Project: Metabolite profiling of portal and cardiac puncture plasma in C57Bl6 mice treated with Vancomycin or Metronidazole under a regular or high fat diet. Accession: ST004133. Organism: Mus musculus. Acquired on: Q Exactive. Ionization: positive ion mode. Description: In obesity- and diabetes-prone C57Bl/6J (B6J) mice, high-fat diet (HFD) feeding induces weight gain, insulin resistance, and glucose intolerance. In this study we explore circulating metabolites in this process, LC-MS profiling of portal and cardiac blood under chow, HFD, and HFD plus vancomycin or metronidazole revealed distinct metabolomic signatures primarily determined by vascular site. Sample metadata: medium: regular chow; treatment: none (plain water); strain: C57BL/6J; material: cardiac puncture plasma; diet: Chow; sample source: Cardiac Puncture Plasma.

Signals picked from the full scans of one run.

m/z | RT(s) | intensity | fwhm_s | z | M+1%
87.060 | 399 | 1.4e6 | 3 | 1 | 5
792.544 | 399 | 7.3e5 | 3 | - | -
783.639 | 399 | 4.3e5 | 3 | - | -
87.061 | 399 | 1.9e6 | 3 | - | -
159.091 | 399 | 5.8e5 | 3 | 1 | 17
195.638 | 399 | 3.2e5 | 3 | - | -
146.059 | 399 | 2.0e5 | 3 | - | -
87.396 | 400 | 1.1e6 | 1 | - | -
86.726 | 400 | 7.5e5 | 3 | - | -
86.724 | 400 | 5.1e5 | 3 | - | -
793.548 | 400 | 3.4e5 | 4 | - | -
376.310 | 400 | 2.1e5 | 2 | 2 | 50
227.077 | 400 | 2.0e5 | 2 | - | -
428.370 | 400 | 6.8e5 | 3 | 1 | 31
778.531 | 400 | 6.7e5 | 3 | 1 | 58
87.172 | 400 | 3.8e5 | 2 | - | -
74.096 | 400 | 2.2e6 | 5 | - | -
87.508 | 400 | 1.6e6 | 1 | - | -
798.590 | 400 | 7.4e5 | 3 | 1 | 50
768.545 | 400 | 5.3e5 | 3 | 1 | 53
426.355 | 401 | 9.7e5 | 3 | 1 | 28
742.568 | 401 | 6.5e5 | 3 | 1 | 53
87.174 | 401 | 1.9e6 | 3 | - | -
87.172 | 401 | 1.3e6 | 3 | - | -
87.619 | 401 | 5.0e5 | 3 | - | -
301.119 | 402 | 2.9e5 | 3 | - | -
362.294 | 402 | 2.8e5 | 2 | - | -
196.897 | 402 | 2.0e5 | 3 | - | -
87.508 | 402 | 2.5e6 | 3 | - | -
196.646 | 402 | 5.3e5 | 3 | - | -
84.282 | 402 | 2.3e6 | 1 | - | -
770.561 | 402 | 1.4e6 | 4 | 1 | 53
787.656 | 402 | 5.2e5 | 3 | - | -
87.622 | 402 | 4.4e5 | 2 | - | -
87.733 | 402 | 1.8e5 | 2 | - | -
84.393 | 402 | 1.3e6 | 1 | - | -
770.595 | 402 | 6.4e5 | 5 | 1 | 53
754.530 | 402 | 3.8e5 | 9 | 1 | 60
117.065 | 403 | 3.2e5 | 3 | - | -
399.355 | 403 | 2.1e5 | 3 | - | -
85.840 | 403 | 1.9e5 | 3 | - | -
84.617 | 403 | 3.8e5 | 4 | - | -
209.091 | 403 | 4.0e5 | 3 | - | -
424.339 | 403 | 3.3e5 | 3 | - | -
159.991 | 403 | 2.0e5 | 7 | - | -
84.507 | 404 | 2.1e6 | 3 | - | -
84.059 | 404 | 2.7e5 | 5 | - | -
184.072 | 404 | 1.4e6 | 11 | 1 | 5
189.889 | 404 | 3.4e5 | 5 | - | -
84.730 | 404 | 2.0e5 | 3 | - | -
84.619 | 405 | 1.1e6 | 5 | - | -
189.639 | 405 | 9.0e5 | 5 | - | -
84.617 | 405 | 5.0e5 | 5 | - | -
270.216 | 405 | 2.3e5 | 2 | - | -
746.562 | 406 | 1.7e6 | 4 | 1 | 43
770.053 | 406 | 3.2e5 | 2 | - | -
425.284 | 406 | 2.0e5 | 2 | - | -
744.584 | 406 | 2.3e6 | 4 | 1 | 38
400.339 | 406 | 1.5e6 | 3 | 1 | 28
764.596 | 407 | 4.5e5 | 5 | - | -
769.551 | 407 | 2.8e5 | 5 | - | -
81.393 | 407 | 2.5e5 | 3 | - | -
774.628 | 407 | 1.8e5 | 7 | 1 | 49
748.575 | 407 | 4.1e5 | 4 | 1 | 50
398.324 | 407 | 2.9e5 | 3 | - | -
380.253 | 407 | 2.5e5 | 3 | - | -
782.052 | 407 | 2.3e5 | 3 | 1 | 33
182.029 | 407 | 2.0e5 | 2 | - | -
718.568 | 407 | 7.5e5 | 3 | 1 | 35
234.097 | 408 | 1.3e6 | 3 | 1 | 11
81.617 | 408 | 7.7e5 | 3 | - | -
716.552 | 408 | 3.9e5 | 3 | 1 | 50
81.728 | 408 | 2.9e5 | 3 | - | -
791.627 | 408 | 2.4e5 | 3 | - | -
188.081 | 408 | 2.3e5 | 3 | - | -
382.269 | 408 | 2.1e5 | 2 | - | -
206.091 | 408 | 1.4e6 | 3 | 1 | 12
232.081 | 408 | 9.4e5 | 3 | 1 | 14
564.355 | 408 | 5.6e5 | 3 | 1 | 26
81.615 | 408 | 4.5e5 | 3 | - | -
774.555 | 408 | 3.9e5 | 3 | 1 | 50
175.049 | 408 | 2.6e5 | 2 | - | -
134.026 | 408 | 2.4e5 | 2 | - | -
369.283 | 408 | 2.3e5 | 2 | - | -
781.045 | 408 | 2.3e5 | 5 | - | -
204.075 | 408 | 2.2e5 | 2 | - | -
648.375 | 408 | 1.0e6 | 4 | 1 | 30
228.073 | 408 | 8.4e5 | 3 | - | -
720.547 | 408 | 7.8e5 | 3 | 1 | 36
254.063 | 408 | 5.2e5 | 3 | 1 | 11
276.099 | 408 | 2.6e5 | 3 | - | -
706.532 | 408 | 1.6e6 | 3 | 1 | 46
88.075 | 408 | 4.4e5 | 3 | - | -
226.057 | 408 | 3.4e5 | 3 | - | -
275.115 | 408 | 2.9e5 | 3 | - | -
167.089 | 409 | 1.9e6 | 1 | - | -
720.583 | 409 | 1.4e6 | 4 | 1 | 45
371.324 | 409 | 4.8e5 | 3 | 1 | 20
653.330 | 409 | 2.1e5 | 4 | 1 | 27
301.282 | 409 | 7.3e5 | 3 | 1 | 17
347.139 | 409 | 5.9e5 | 3 | - | -
393.306 | 409 | 3.9e5 | 3 | 1 | 28
776.606 | 409 | 1.8e5 | 7 | - | -
252.180 | 410 | 2.6e5 | 3 | - | -
191.080 | 410 | 1.8e6 | 4 | 1 | 12
213.062 | 410 | 1.1e6 | 6 | 1 | 12
101.070 | 410 | 7.1e5 | 4 | - | -
176.069 | 410 | 6.4e5 | 4 | 1 | 12
272.206 | 410 | 5.4e5 | 3 | 1 | 16
369.121 | 410 | 3.1e5 | 4 | 1 | 20
123.091 | 410 | 1.9e5 | 4 | - | -
193.096 | 410 | 1.7e6 | 5 | 1 | 12
144.981 | 410 | 1.4e6 | 4 | 1 | 6
174.013 | 410 | 2.0e5 | 5 | - | -
175.139 | 410 | 2.2e6 | 1 | - | -
114.065 | 410 | 4.4e5 | 9 | - | -
130.049 | 410 | 3.3e5 | 5 | - | -
250.178 | 410 | 2.3e5 | 4 | 1 | 19
127.124 | 411 | 6.4e5 | 2 | - | -
204.044 | 411 | 1.8e5 | 3 | - | -
221.091 | 411 | 4.4e5 | 3 | 1 | 14
103.054 | 411 | 2.3e5 | 2 | - | -
131.048 | 411 | 4.5e5 | 3 | - | -
167.083 | 411 | 3.0e5 | 4 | - | -
118.064 | 411 | 2.6e5 | 13 | - | -
188.067 | 411 | 2.5e5 | 3 | - | -
210.049 | 411 | 2.3e6 | 3 | 1 | 11
149.059 | 411 | 6.9e5 | 3 | 1 | 12
102.127 | 412 | 2.2e6 | 3 | - | -
127.124 | 412 | 1.1e6 | 2 | - | -
190.085 | 412 | 2.6e5 | 3 | - | -
397.108 | 412 | 2.1e5 | 3 | - | -
121.083 | 412 | 1.3e6 | 2 | - | -
370.292 | 412 | 3.4e5 | 3 | 1 | 25
384.094 | 412 | 2.5e5 | 3 | 1 | 13
157.109 | 412 | 2.0e5 | 3 | - | -
172.123 | 412 | 2.0e5 | 3 | - | -
427.300 | 412 | 2.4e5 | 13 | - | -
776.571 | 412 | 2.1e5 | 4 | 1 | 63
218.099 | 413 | 1.1e6 | 3 | 1 | 10
372.308 | 413 | 5.0e5 | 3 | 1 | 31
130.158 | 413 | 5.6e5 | 4 | 1 | 10
88.112 | 413 | 4.4e5 | 4 | - | -
171.148 | 413 | 8.9e5 | 4 | - | -
101.070 | 414 | 9.1e5 | 3 | - | -
102.127 | 414 | 2.6e6 | 2 | - | -
112.086 | 414 | 2.3e5 | 4 | - | -
130.097 | 414 | 1.4e6 | 4 | 1 | 5
347.147 | 415 | 1.7e6 | 4 | 1 | 21
83.060 | 415 | 3.4e5 | 11 | - | -
102.127 | 415 | 2.6e6 | 1 | - | -
101.070 | 415 | 8.7e5 | 4 | 1 | 6
286.221 | 415 | 4.6e5 | 3 | 1 | 15
128.081 | 415 | 1.4e6 | 3 | 1 | 5
124.086 | 415 | 3.7e5 | 11 | - | -
72.080 | 416 | 4.1e5 | 1 | - | -
146.164 | 416 | 3.3e5 | 12 | - | -
116.106 | 416 | 1.9e5 | 7 | - | -
158.153 | 416 | 6.4e5 | 3 | 1 | 10
155.009 | 417 | 3.4e5 | 4 | - | -
347.296 | 417 | 4.0e5 | 4 | - | -
74.060 | 417 | 3.1e5 | 4 | - | -
139.122 | 417 | 2.1e5 | 11 | - | -
274.095 | 418 | 3.1e5 | 3 | - | -
198.184 | 418 | 4.2e5 | 37 | - | -
243.072 | 418 | 2.1e5 | 4 | - | -
173.148 | 418 | 1.9e5 | 3 | - | -
72.080 | 418 | 2.4e6 | 2 | 1 | 5
136.075 | 418 | 2.2e6 | 3 | - | -
226.043 | 418 | 1.4e6 | 4 | - | -
173.152 | 418 | 3.8e5 | 3 | - | -
147.043 | 418 | 2.3e5 | 3 | - | -
429.097 | 418 | 2.1e5 | 2 | - | -
308.125 | 418 | 4.4e5 | 4 | - | -
151.096 | 418 | 4.0e5 | 33 | - | -
294.030 | 418 | 2.0e5 | 2 | - | -
288.153 | 419 | 4.9e5 | 5 | - | -
154.122 | 419 | 4.0e5 | 3 | - | -
123.043 | 419 | 3.5e5 | 3 | - | -
100.075 | 419 | 2.6e5 | 16 | - | -
613.334 | 419 | 2.0e5 | 2 | - | -
119.048 | 419 | 1.8e5 | 3 | - | -
150.127 | 419 | 2.0e6 | 3 | 1 | 14
608.381 | 419 | 5.4e5 | 3 | - | -
209.104 | 419 | 2.9e5 | 5 | - | -
227.047 | 419 | 2.2e5 | 3 | - | -
167.153 | 419 | 2.1e5 | 33 | - | -
88.075 | 419 | 1.8e5 | 1 | - | -
234.156 | 419 | 1.3e6 | 5 | 1 | 13
362.017 | 419 | 2.3e5 | 2 | - | -
137.078 | 419 | 2.0e5 | 3 | - | -
697.355 | 420 | 4.4e5 | 3 | 1 | 45
221.091 | 420 | 3.1e5 | 4 | - | -
391.281 | 420 | 2.5e5 | 23 | - | -
194.127 | 420 | 5.2e5 | 5 | - | -
261.129 | 420 | 2.4e5 | 5 | - | -
692.399 | 420 | 7.9e5 | 5 | 1 | 40
346.704 | 420 | 2.7e5 | 3 | 2 | 50
355.217 | 421 | 4.6e5 | 4 | 2 | 34
226.950 | 421 | 5.7e5 | 6 | - | -
135.101 | 421 | 2.8e5 | 35 | - | -
128.070 | 421 | 1.9e5 | 15 | - | -
185.164 | 421 | 6.2e5 | 3 | 1 | 12
239.147 | 421 | 2.3e5 | 34 | - | -
195.122 | 421 | 6.0e5 | 34 | - | -
87.055 | 421 | 1.9e5 | 5 | - | -
132.101 | 422 | 1.1e6 | 1 | - | -
217.103 | 422 | 3.5e5 | 11 | - | -
171.184 | 422 | 3.4e5 | 36 | - | -
109.075 | 422 | 2.4e5 | 4 | - | -
158.963 | 422 | 2.3e5 | 5 | - | -
145.169 | 422 | 2.3e5 | 22 | - | -
90.976 | 422 | 5.8e5 | 24 | - | -
140.999 | 422 | 2.5e5 | 37 | - | -
173.077 | 422 | 5.0e5 | 5 | - | -
86.096 | 422 | 4.3e5 | 1 | - | -
116.081 | 423 | 8.2e5 | 2 | 1 | 5
101.070 | 423 | 7.9e5 | 2 | 1 | 6
143.153 | 423 | 3.5e5 | 22 | - | -
160.107 | 423 | 9.4e5 | 3 | 1 | 9
90.091 | 423 | 4.9e5 | 4 | 1 | 5
130.086 | 424 | 1.8e6 | 3 | - | -
192.158 | 424 | 5.8e5 | 3 | 1 | 11
111.055 | 424 | 2.7e5 | 7 | 1 | 5
103.130 | 424 | 2.1e5 | 6 | - | -
118.085 | 424 | 2.7e5 | 2 | - | -
162.075 | 424 | 2.4e5 | 7 | - | -
162.111 | 424 | 2.1e5 | 2 | - | -
204.122 | 424 | 1.8e5 | 2 | - | -
75.100 | 425 | 6.4e5 | 2 | - | -
780.544 | 425 | 2.8e5 | 4 | 1 | 47
329.140 | 426 | 4.0e5 | 3 | 1 | 14
237.085 | 426 | 3.0e5 | 3 | - | -
87.099 | 426 | 7.2e5 | 3 | - | -
118.097 | 426 | 3.6e5 | 4 | 1 | 4
312.038 | 426 | 3.5e5 | 4 | 1 | 5
482.216 | 426 | 2.2e5 | 3 | 1 | 19
397.126 | 426 | 2.0e5 | 4 | - | -
177.068 | 426 | 2.6e5 | 3 | - | -
244.051 | 426 | 2.3e5 | 4 | - | -
116.143 | 427 | 2.2e5 | 4 | - | -
150.057 | 428 | 1.3e6 | 1 | - | -
133.104 | 428 | 2.2e6 | 2 | - | -
166.052 | 429 | 9.6e5 | 2 | - | -
104.052 | 429 | 5.7e5 | 1 | - | -
189.086 | 429 | 1.1e6 | 4 | 1 | 8
172.059 | 429 | 1.9e5 | 5 | 1 | 14
799.661 | 429 | 9.9e5 | 6 | - | -
783.630 | 429 | 5.2e5 | 5 | 1 | 49
652.406 | 429 | 3.1e5 | 4 | 1 | 33
211.068 | 430 | 3.5e5 | 5 | - | -
114.091 | 430 | 4.9e5 | 3 | - | -
184.072 | 430 | 4.6e5 | 14 | 1 | 7
368.717 | 430 | 2.1e5 | 4 | 2 | 42
151.057 | 430 | 2.0e5 | 4 | - | -
377.230 | 431 | 9.4e5 | 4 | 2 | 34
736.426 | 431 | 5.6e5 | 4 | 1 | 37
217.117 | 431 | 1.8e5 | 4 | - | -
104.052 | 431 | 1.6e6 | 2 | 1 | 5
757.614 | 431 | 5.2e5 | 4 | 1 | 46
302.194 | 431 | 3.9e5 | 4 | - | -
771.630 | 431 | 2.0e5 | 5 | 1 | 51
194.021 | 431 | 1.6e6 | 4 | 1 | 5
344.226 | 431 | 2.6e5 | 3 | 1 | 15
166.052 | 432 | 2.4e6 | 4 | 1 | 4
273.088 | 432 | 4.0e5 | 4 | 1 | 11
102.054 | 432 | 2.0e5 | 5 | - | -
171.148 | 432 | 2.3e6 | 6 | - | -
170.024 | 432 | 7.1e5 | 3 | 1 | 8
188.034 | 432 | 5.3e5 | 4 | 1 | 7
773.645 | 433 | 6.8e5 | 5 | 1 | 54
114.091 | 433 | 9.5e5 | 3 | - | -
759.629 | 433 | 8.8e5 | 5 | 1 | 49
192.158 | 433 | 2.3e5 | 4 | 1 | 13
329.140 | 433 | 1.8e5 | 3 | - | -
176.065 | 434 | 2.3e6 | 2 | 1 | 6
123.091 | 434 | 3.9e5 | 3 | - | -
729.584 | 434 | 6.2e5 | 5 | 1 | 46
260.122 | 434 | 3.0e5 | 3 | - | -
364.103 | 434 | 1.8e5 | 6 | 1 | 20
753.580 | 435 | 2.4e5 | 4 | 1 | 36
133.104 | 435 | 2.1e6 | 3 | - | -
731.600 | 435 | 1.4e6 | 4 | 1 | 41
312.038 | 435 | 2.2e5 | 4 | 1 | 7
123.091 | 436 | 1.3e6 | 2 | 1 | 8
114.091 | 436 | 1.1e6 | 3 | - | -
116.106 | 436 | 4.3e5 | 1 | - | -
78.171 | 436 | 2.0e5 | 1 | - | -
717.583 | 436 | 2.0e5 | 4 | 1 | 63
114.091 | 437 | 1.5e6 | 1 | - | -
116.106 | 437 | 2.1e6 | 1 | - | -
161.091 | 437 | 2.2e5 | 4 | 1 | 6
214.084 | 437 | 1.9e5 | 9 | - | -
236.163 | 438 | 3.2e5 | 4 | 1 | 15
171.148 | 438 | 1.5e6 | 3 | - | -
245.221 | 438 | 2.4e5 | 3 | 1 | 16
443.294 | 438 | 2.0e5 | 3 | 1 | 22
78.173 | 438 | 6.6e5 | 4 | - | -
78.172 | 438 | 4.6e5 | 4 | - | -
130.108 | 438 | 3.4e5 | 5 | - | -
726.051 | 438 | 2.1e5 | 3 | 1 | 23
78.283 | 438 | 1.9e5 | 3 | - | -
78.284 | 439 | 2.7e5 | 4 | - | -
741.522 | 439 | 1.9e5 | 3 | 1 | 52
165.112 | 439 | 1.9e5 | 21 | - | -
173.200 | 439 | 1.8e5 | 23 | - | -
719.564 | 439 | 2.2e5 | 3 | 1 | 43
357.233 | 439 | 2.1e5 | 4 | 2 | 32
98.096 | 439 | 2.8e5 | 4 | - | -
689.552 | 440 | 9.7e5 | 3 | 1 | 43
399.243 | 440 | 8.9e5 | 4 | 2 | 39
117.110 | 440 | 4.3e5 | 4 | - | -
780.451 | 440 | 2.0e5 | 4 | 1 | 42
90.976 | 440 | 2.3e6 | 1 | - | -
146.091 | 441 | 4.9e5 | 3 | - | -
401.720 | 441 | 2.3e5 | 3 | 2 | 48
723.534 | 441 | 1.1e6 | 2 | 1 | 49
793.536 | 441 | 6.1e5 | 6 | 1 | 38
711.534 | 442 | 9.0e5 | 2 | 1 | 46
791.521 | 442 | 2.3e5 | 2 | 1 | 46
103.130 | 442 | 2.4e5 | 19 | - | -
90.973 | 443 | 6.4e5 | 2 | - | -
209.084 | 443 | 6.1e5 | 3 | 1 | 15
697.518 | 443 | 3.3e5 | 3 | 1 | 44
90.972 | 443 | 3.2e5 | 3 | - | -
669.366 | 443 | 4.5e5 | 5 | - | -
261.129 | 443 | 2.5e5 | 5 | - | -
601.379 | 443 | 1.8e5 | 1 | - | -
101.002 | 443 | 2.6e5 | 6 | - | -
158.973 | 443 | 2.1e5 | 1 | - | -
349.163 | 443 | 1.9e5 | 2 | - | -
364.928 | 444 | 9.3e5 | 6 | - | -
703.358 | 444 | 6.2e5 | 5 | - | -
635.372 | 444 | 2.5e5 | 2 | - | -
70.540 | 444 | 3.7e5 | 6 | - | -
185.114 | 444 | 3.6e5 | 7 | - | -
78.094 | 444 | 3.3e5 | 6 | - | -
78.092 | 444 | 1.9e5 | 5 | - | -
736.850 | 444 | 2.2e6 | 5 | 1 | 13
159.966 | 444 | 1.7e6 | 6 | - | -
668.864 | 444 | 1.5e6 | 6 | 1 | 14
160.967 | 444 | 6.6e5 | 6 | - | -
130.085 | 444 | 2.9e5 | 6 | - | -
304.056 | 444 | 2.5e5 | 5 | - | -
737.352 | 445 | 7.2e5 | 5 | - | -
105.042 | 445 | 5.7e5 | 6 | - | -
85.648 | 445 | 2.5e5 | 5 | - | -
363.927 | 445 | 2.4e6 | 6 | - | -
432.915 | 445 | 1.0e6 | 6 | - | -
202.179 | 445 | 9.6e5 | 5 | 1 | 7
600.878 | 445 | 5.9e5 | 2 | - | -
567.888 | 445 | 1.4e6 | 6 | 1 | 47
236.070 | 445 | 1.6e6 | 6 | - | -
91.979 | 445 | 1.4e6 | 7 | - | -
135.002 | 445 | 1.2e6 | 6 | - | -
270.975 | 445 | 4.6e5 | 6 | - | -
199.989 | 445 | 2.8e5 | 6 | - | -
157.083 | 445 | 1.9e5 | 6 | - | -
226.938 | 446 | 2.0e6 | 6 | - | -
226.941 | 446 | 1.9e6 | 6 | - | -
771.345 | 446 | 7.5e5 | 5 | - | -
226.965 | 446 | 6.1e5 | 3 | - | -
92.980 | 446 | 6.0e5 | 6 | - | -
303.036 | 446 | 2.1e5 | 1 | - | -
70.539 | 446 | 2.2e5 | 6 | - | -
259.073 | 446 | 2.6e5 | 3 | - | -
277.096 | 446 | 2.4e5 | 2 | - | -
305.154 | 446 | 1.9e5 | 1 | - | -
132.002 | 447 | 1.4e6 | 6 | - | -
630.441 | 447 | 4.1e5 | 5 | 1 | 41
146.091 | 447 | 9.9e5 | 3 | - | -
343.067 | 448 | 3.6e5 | 2 | - | -
158.958 | 448 | 3.4e5 | 2 | - | -
321.085 | 448 | 3.2e5 | 2 | - | -
299.103 | 448 | 8.6e5 | 3 | 1 | 17
608.461 | 448 | 2.7e5 | 3 | - | -
217.103 | 449 | 6.1e5 | 12 | - | -
173.200 | 449 | 2.0e5 | 15 | - | -
145.107 | 449 | 1.7e6 | 3 | 1 | 8
173.077 | 449 | 7.6e5 | 5 | - | -
628.426 | 449 | 2.9e5 | 2 | 1 | 32
780.544 | 449 | 2.0e5 | 1 | - | -
100.075 | 450 | 2.1e5 | 14 | - | -
191.080 | 450 | 1.8e5 | 3 | - | -
72.080 | 450 | 2.7e6 | 1 | - | -
119.089 | 450 | 8.6e5 | 1 | - | -
141.065 | 451 | 1.5e6 | 1 | - | -
433.997 | 451 | 5.6e5 | 3 | 1 | 9
366.009 | 451 | 5.4e5 | 3 | 1 | 10
501.984 | 451 | 3.6e5 | 3 | 1 | 16
606.445 | 451 | 2.7e5 | 4 | 1 | 40
379.246 | 451 | 2.4e5 | 4 | 2 | 41
421.256 | 452 | 8.7e5 | 4 | 2 | 41
505.070 | 452 | 2.2e5 | 2 | 1 | 22
295.126 | 452 | 2.0e5 | 3 | 1 | 9
369.095 | 452 | 1.3e6 | 3 | 1 | 13
602.411 | 452 | 6.5e5 | 3 | 1 | 37
261.142 | 452 | 6.1e5 | 4 | 1 | 14
222.147 | 452 | 4.8e5 | 3 | 1 | 14
142.085 | 452 | 3.4e5 | 11 | - | -
